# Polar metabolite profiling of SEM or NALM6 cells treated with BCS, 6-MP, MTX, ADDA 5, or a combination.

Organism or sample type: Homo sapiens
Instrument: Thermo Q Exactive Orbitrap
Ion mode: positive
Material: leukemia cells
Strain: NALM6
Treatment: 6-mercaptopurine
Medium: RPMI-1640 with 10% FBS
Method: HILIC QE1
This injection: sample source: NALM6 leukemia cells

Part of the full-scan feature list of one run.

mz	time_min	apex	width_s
124.096	0.14	2.9e5	9
152.082	0.14	8.6e4	15
136.050	0.14	6.0e4	7
85.076	0.16	6.4e5	6
76.039	0.16	5.7e5	7
117.066	0.16	2.6e5	9
89.034	0.16	1.5e5	6
129.066	0.19	4.4e4	12
124.111	0.21	1.1e5	49
133.079	0.21	8.3e4	10
268.115	0.21	7.4e4	16
179.112	0.29	4.9e4	16
738.548	0.31	2.0e5	7
210.094	0.31	4.8e4	27
279.101	0.31	3.9e4	13
163.097	0.39	7.9e5	25
136.061	0.39	7.7e5	10
104.107	0.46	7.7e4	15
82.052	0.49	5.9e5	16
98.047	0.49	2.6e5	10
149.094	0.49	9.8e4	18
73.040	0.49	9.3e4	10
88.021	0.49	7.3e4	16
121.028	0.49	6.3e4	31
302.247	0.49	6.1e4	27
98.097	0.49	4.7e4	24
76.039	0.51	7.0e5	6
85.076	0.51	6.1e5	6
103.086	0.51	1.8e5	12
139.017	0.51	1.5e5	15
119.081	0.51	1.3e5	7
154.990	0.51	1.2e5	15
133.060	0.51	9.2e4	9
96.044	0.51	7.0e4	13
397.165	0.51	5.6e4	27
143.081	0.51	4.7e4	9
117.070	0.51	4.3e4	24
737.545	0.54	6.5e5	12
111.091	0.54	3.4e5	12
537.191	0.54	3.4e5	13
